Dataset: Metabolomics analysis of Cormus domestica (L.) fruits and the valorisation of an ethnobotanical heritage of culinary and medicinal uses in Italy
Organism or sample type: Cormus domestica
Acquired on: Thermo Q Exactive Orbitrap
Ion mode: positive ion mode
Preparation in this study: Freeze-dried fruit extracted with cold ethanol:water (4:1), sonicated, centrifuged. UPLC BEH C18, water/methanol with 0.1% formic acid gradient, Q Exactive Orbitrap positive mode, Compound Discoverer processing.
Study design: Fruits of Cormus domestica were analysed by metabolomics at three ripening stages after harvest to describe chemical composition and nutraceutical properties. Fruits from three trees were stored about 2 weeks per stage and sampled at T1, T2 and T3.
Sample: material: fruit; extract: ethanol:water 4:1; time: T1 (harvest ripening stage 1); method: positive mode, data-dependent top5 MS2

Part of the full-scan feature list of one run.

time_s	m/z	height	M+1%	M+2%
203	347.2402	6.5e5	-	-
203	301.1257	1.8e6	-	-
204	347.1675	1.7e6	9	-
204	127.0752	1.0e6	-	-
204	151.0753	8.9e5	-	-
205	136.0732	4.3e6	6	-
205	83.0854	2.6e6	-	-
205	141.0884	1.1e6	-	-
205	101.0960	1.1e6	-	-
205	181.0465	1.1e6	-	-
205	167.0675	1.0e6	-	-
206	102.9702	2.3e6	-	-
206	353.1205	1.1e6	-	-
206	183.0987	9.5e5	-	-
207	181.0832	2.1e6	-	-
207	251.0888	1.6e6	-	-
207	274.1647	6.9e5	-	-
207	227.0886	5.7e5	-	-
207	347.1312	5.3e5	-	-
209	165.0534	1.1e6	-	-
211	179.0703	4.5e6	14	-
211	119.0491	2.1e6	-	-
211	165.0546	1.6e6	-	-
211	213.0730	1.5e6	-	-
211	699.1894	1.0e6	-	-
211	423.0597	8.2e5	-	-
211	438.0241	7.6e5	-	-
211	377.0634	7.1e5	-	-
211	439.0319	6.0e5	-	-
211	447.0263	5.4e5	-	-
211	323.1100	5.1e6	15	-
211	303.1414	3.3e6	11	-
211	318.1547	1.6e6	-	-
211	195.0989	1.3e6	-	-
212	261.1308	4.8e6	11	-
212	367.0998	2.5e6	17	-
212	171.0652	2.4e6	-	-
212	275.1100	1.9e6	-	-
212	239.1487	1.8e6	-	-
212	345.1179	1.8e6	19	-
212	193.0469	1.6e6	-	-
212	284.2067	1.1e6	-	-
212	256.1753	6.7e5	-	-
212	295.1652	6.0e5	-	-
214	377.0840	2.7e6	16	-
214	229.1545	1.2e6	-	-
214	355.1022	9.6e5	-	-
214	193.0706	7.9e5	-	-
214	161.9812	5.9e5	-	-
215	375.0684	5.5e5	-	-
215	541.1526	2.2e6	28	-
215	141.0908	1.6e6	-	-
215	536.1972	1.1e6	-	-
215	177.0545	1.0e6	-	-
216	337.1256	5.0e6	15	-
216	109.0647	2.7e6	8	-
216	187.0966	1.6e6	-	-
216	123.0803	1.5e6	-	-
216	225.0521	1.5e6	-	-
216	332.1703	1.2e6	-	-
216	162.9586	8.3e5	-	-
216	301.1257	8.0e5	-	-
217	134.9963	4.6e6	-	-
218	209.1534	1.1e6	-	-
218	153.0545	6.9e5	-	-
219	195.0626	6.3e6	8	-
219	129.0521	5.6e6	-	-
219	173.0811	2.4e6	9	-
219	155.0702	1.8e6	-	-
219	446.1780	1.7e6	27	-
219	190.1073	1.2e6	-	-
219	427.1573	7.5e5	-	-
219	167.0704	6.9e5	-	-
219	218.1385	6.5e5	-	-
219	223.5926	6.4e5	-	-
219	205.0832	5.7e5	-	-
219	513.1578	5.5e5	-	-
219	150.0661	7.4e5	-	-
220	357.2858	4.1e6	19	-
220	231.1702	4.1e6	11	-
220	421.1678	2.0e6	17	-
220	361.1103	1.2e6	-	-
220	356.1550	7.2e5	-	-
220	416.2124	6.7e5	-	-
220	253.1521	6.2e5	-	-
220	379.2677	5.9e5	-	-
220	227.1250	5.3e5	-	-
221	489.1002	3.6e6	22	-
221	145.0858	2.2e6	-	-
221	309.0945	1.8e6	-	-
221	609.1601	1.8e6	29	-
221	287.0549	1.7e6	17	-
221	467.1183	6.1e5	-	-
221	107.0491	5.6e5	-	-
221	274.1647	5.4e5	-	-
222	365.0842	3.7e6	16	-
222	167.0676	3.3e6	-	-
222	127.0752	3.0e6	7	-
222	251.0889	2.4e6	10	-
222	143.0338	1.8e6	-	-
222	123.0438	1.1e6	-	-
222	331.1022	8.5e5	-	-
222	241.1043	6.7e5	-	-
223	281.1471	3.0e6	13	-
223	259.1652	1.2e6	-	-
223	283.1628	7.5e5	-	-
223	433.1679	5.5e5	-	-
224	265.1522	5.9e6	14	-
224	297.1785	3.4e6	15	-
224	243.1702	3.2e6	11	-
224	239.0888	1.4e6	-	-
224	171.0653	1.3e6	-	-
224	193.0469	6.3e5	-	-
224	347.1311	1.7e6	-	-
224	379.0998	1.1e6	-	-
224	269.0994	1.0e6	-	-
224	177.0545	8.9e5	-	-
224	342.1758	5.5e5	-	-
224	365.1205	5.3e5	-	-
225	323.0737	2.9e6	15	-
225	259.1151	2.7e6	-	-
225	346.1495	8.1e5	-	-
225	211.0573	5.3e5	-	-
226	294.1788	5.1e6	13	-
226	272.1968	1.5e6	-	-
226	233.0782	1.4e6	-	-
227	303.1414	3.1e6	-	-
227	123.0439	2.4e6	-	-
227	181.0495	2.1e6	-	-
227	353.1205	1.2e6	-	-
227	279.0839	6.7e5	-	-
227	375.0685	5.7e5	-	-
228	206.1538	8.8e5	-	-
228	309.1308	7.8e5	-	-
228	234.1850	6.8e5	-	-
228	141.0885	3.9e6	-	-
228	83.0854	3.2e6	-	-
228	601.1315	1.3e6	33	-
228	101.0960	9.8e5	-	-
228	183.0654	9.0e5	-	-
228	375.1260	5.3e5	-	-
229	351.1049	5.1e6	18	-
229	435.1835	1.1e6	-	-
230	225.0730	3.0e6	-	-
230	198.1098	1.1e6	-	-
230	238.0709	8.3e5	-	-
230	531.1682	6.6e5	-	-
230	248.1492	6.0e5	-	-
231	317.1356	2.2e6	-	-
231	195.0624	1.9e6	-	-
231	199.0575	1.4e6	-	-
231	155.0701	1.4e6	-	-
231	269.0994	1.4e6	-	-
231	156.0807	1.0e6	-	-
231	283.1152	8.8e5	-	-
232	220.1542	3.8e6	-	-
232	571.1632	1.6e6	28	-
232	125.0596	1.5e6	-	-
232	173.0809	9.7e5	-	-
232	337.0892	6.4e5	-	-
232	566.2078	6.3e5	-	-
232	323.1100	4.5e6	15	-
232	157.0859	4.1e6	-	-
232	367.0998	3.4e6	19	-
232	115.0753	3.0e6	-	-
232	127.0752	2.2e6	7	-
232	362.1442	1.9e6	-	-
232	209.1535	1.5e6	-	-
232	213.0522	1.3e6	-	-
232	97.0647	1.2e6	-	-
232	318.1546	5.9e5	-	-
233	391.0998	5.4e6	18	-
233	265.1046	1.8e6	11	-
233	181.0832	1.7e6	-	-
233	99.0803	1.3e6	-	-
233	206.1386	9.4e5	-	-
233	168.0655	7.5e5	-	-
233	189.1120	6.3e5	-	-
234	250.1801	4.2e6	16	-
234	281.1360	2.5e6	16	-
234	213.1125	2.2e6	-	-
234	258.1700	1.6e6	-	-
234	185.1175	7.5e5	-	-
234	169.0467	7.3e5	-	-
234	265.1546	7.0e5	-	-
234	234.1699	6.0e5	-	-
234	203.1276	5.9e5	-	-
235	225.1095	2.8e6	12	-
235	299.1465	7.3e5	-	-
236	207.0626	1.3e6	-	-
237	227.1277	3.9e6	-	-
237	253.1045	1.9e6	-	-
237	262.1649	1.6e6	-	-
237	290.1962	1.3e6	-	-
237	260.1492	6.1e5	-	-
237	146.1538	5.6e5	-	-
237	295.1153	1.6e6	-	-
237	290.1598	1.2e6	-	-
237	333.1155	1.1e6	-	-
237	281.1472	1.1e6	-	-
237	239.1251	9.8e5	-	-
237	318.1911	5.7e5	-	-
238	196.0943	4.2e6	-	-
238	353.0866	3.4e6	16	-
238	367.1363	2.6e6	-	-
238	135.0439	2.3e6	-	-
238	181.0495	2.2e6	-	-
238	387.1624	1.9e6	-	-
238	375.0686	1.6e6	-	-
238	439.0547	1.3e6	-	-
238	241.1044	1.3e6	-	-
238	357.1518	1.2e6	-	-
238	156.1018	1.0e6	-	-
238	174.1124	1.0e6	-	-
238	285.1308	9.3e5	-	-
238	267.0838	9.1e5	-	-
238	455.0269	8.6e5	-	-
238	371.0975	6.8e5	-	-
238	454.0189	6.8e5	-	-
238	463.0211	6.5e5	-	-
238	362.1809	6.2e5	-	-
238	188.1280	5.9e5	-	-
238	385.1128	5.8e5	-	-
239	239.0888	3.6e6	-	-
239	234.1335	8.8e5	-	-
240	165.0546	2.9e6	-	-
240	147.0439	2.4e6	-	-
240	347.1336	2.4e6	-	-
240	369.1155	2.2e6	-	-
240	179.0703	2.1e6	-	-
240	365.0634	7.9e5	-	-
240	213.0744	6.4e5	-	-
241	475.1921	5.9e6	24	-
241	305.1570	4.9e6	14	-
241	313.1620	2.3e6	-	-
241	319.1363	1.8e6	-	-
241	124.0756	1.4e6	-	-
241	283.1751	1.3e6	-	-
241	300.2017	1.1e6	-	-
241	433.1679	1.0e6	-	-
241	199.0575	2.6e6	-	-
241	245.1382	1.4e6	-	-
241	281.0995	1.0e6	-	-
241	248.5598	8.9e5	-	-
242	455.1522	5.3e6	20	-
242	450.1968	1.7e6	-	-
243	231.1127	4.3e6	13	-
243	395.1311	2.3e6	-	-
243	195.0989	1.8e6	-	-
244	223.0938	1.8e6	-	-
244	279.0839	1.3e6	-	-
245	307.0924	5.5e6	14	-
245	409.1104	3.2e6	18	-
245	225.0748	2.9e6	-	-
245	329.0743	2.6e6	-	-
245	207.0653	2.0e6	-	-
245	547.1445	9.8e5	-	-
245	295.1652	8.3e5	-	-
245	404.1550	8.0e5	-	-
245	497.1074	6.5e5	-	-
245	707.1819	5.9e5	-	-
245	729.1637	5.6e5	-	-
246	281.1359	2.3e6	-	-
246	237.1095	1.5e6	-	-
246	171.0986	1.3e6	-	-
246	519.2045	9.7e5	-	-
247	313.1620	3.8e6	13	-
247	324.1052	6.6e5	-	-
247	133.0646	5.5e5	-	-
248	391.1572	2.1e6	-	-
248	329.1569	1.5e6	-	-
248	381.1153	1.2e6	-	-
249	867.2126	1.5e6	53	-
250	265.1045	3.2e6	14	-
250	312.1651	1.6e6	-	-
250	341.1569	1.3e6	-	-
250	260.1492	1.0e6	-	-
250	123.0439	8.6e5	-	-
250	147.0439	8.1e5	-	-
250	186.1124	1.7e6	-	-
250	307.0790	1.5e6	-	-
250	262.2012	1.1e6	-	-
250	321.0967	8.7e5	-	-
250	214.1436	8.6e5	-	-
251	307.0924	4.8e6	16	-
251	123.0803	2.9e6	9	-
251	329.0743	2.7e6	16	-
251	295.1151	1.8e6	-	-
251	290.1961	1.1e6	-	-
251	262.1648	1.1e6	-	-
251	151.0389	7.3e5	-	-
251	290.1598	6.0e5	-	-
252	163.0388	4.5e6	-	-
252	395.0947	3.8e6	-	-
252	187.1328	2.4e6	10	-
252	195.0654	1.3e6	-	-
252	390.1393	1.2e6	-	-
252	339.2753	1.2e6	-	-
252	385.2807	1.1e6	-	-
252	291.0474	9.7e5	-	-
252	367.1961	8.2e5	-	-
252	577.1339	7.1e5	49	-
253	185.1145	5.6e6	8	-
253	125.0960	3.9e6	-	-
253	188.1280	3.8e6	-	-
253	271.1151	2.8e6	14	-
253	225.1093	2.3e6	-	-
253	109.1011	2.1e6	-	-
253	216.1593	1.7e6	-	-
253	309.1307	1.1e6	-	-
253	281.0995	9.6e5	-	-
253	209.0573	9.0e5	-	-
253	375.1260	7.0e5	-	-
253	127.1116	6.6e5	-	-
254	265.1546	1.4e6	-	-
254	183.0625	1.3e6	-	-
254	218.1749	1.0e6	-	-
254	213.1102	9.7e5	-	-
254	177.0545	7.8e5	-	-
254	159.1014	7.4e5	-	-
254	189.1120	5.5e5	-	-
254	293.0995	2.6e6	-	-
254	288.1441	8.2e5	-	-
254	271.1515	5.9e5	-	-
255	313.0682	4.6e6	15	-
255	139.0388	3.2e6	8	-
255	297.1308	1.5e6	-	-
256	318.0948	6.6e6	16	-
256	144.9821	1.9e6	-	-
256	135.9817	1.5e6	-	-
256	207.0626	1.3e6	-	-
256	371.1675	6.1e5	-	-
256	149.1172	5.5e5	-	-
257	283.1152	5.9e6	12	-
257	317.1207	4.9e6	-	-
257	313.1393	3.1e6	-	-
257	278.1598	1.6e6	-	-
257	312.1652	8.6e5	-	-
257	299.1465	6.7e5	-	-
257	306.1911	6.7e5	-	-
258	365.1206	6.6e6	16	-
258	123.0439	3.2e6	-	-
258	360.1651	1.6e6	-	-
258	163.0752	1.2e6	-	-
258	133.0647	1.1e6	-	-
258	165.0910	1.0e6	-	-
259	253.1409	1.6e6	-	-
259	239.1251	1.4e6	-	-
259	146.9802	9.3e5	-	-
259	473.1054	6.7e6	24	-
259	153.0909	5.7e6	10	-
259	171.1016	4.3e6	-	-
259	271.0600	4.2e6	16	-
259	125.0960	3.4e6	-	-
259	188.1281	2.0e6	-	-
259	235.0939	1.7e6	-	-
259	451.1234	1.7e6	-	-
259	155.0702	1.2e6	-	-
259	243.0651	1.1e6	-	-
259	216.1593	1.1e6	-	-
260	225.1095	4.1e6	-	-
260	127.0752	1.5e6	-	-
260	219.0626	8.7e5	-	-
260	237.0733	7.9e5	-	-
260	358.2699	6.6e5	-	-
261	265.1046	2.8e6	16	-
261	167.0705	5.4e5	-	-
262	245.1859	1.8e6	-	-
262	309.1308	1.6e6	17	-
262	185.0809	1.2e6	-	-
262	306.1911	6.0e5	-	-
262	253.0681	5.4e5	-	-
263	271.1151	5.6e6	12	-
263	389.1780	5.6e6	19	-
263	349.1832	4.2e6	16	-
263	281.1359	3.3e6	-	-
263	290.1597	2.8e6	14	-
263	353.0842	2.8e6	-	-
263	347.1311	2.1e6	-	-
263	227.1257	2.1e6	-	-
263	187.1328	1.7e6	-	-
263	363.1623	1.6e6	-	-
263	273.1331	1.3e6	-	-
263	125.0596	1.3e6	-	-
263	318.1911	1.0e6	-	-
263	344.2278	9.9e5	-	-
263	327.2013	9.1e5	-	-
263	248.1492	5.6e5	-	-
263	253.1045	4.6e6	11	-
263	183.1015	3.2e6	11	-
263	137.0596	2.0e6	-	-
263	165.0899	2.0e6	11	-
263	436.2176	1.8e6	-	-
263	361.1467	1.5e6	-	-
263	377.1416	1.1e6	-	-
263	403.1573	7.9e5	-	-
263	355.1022	7.4e5	-	-
264	239.0888	4.4e6	12	-
264	163.0388	2.5e6	-	-
264	234.1334	1.3e6	-	-
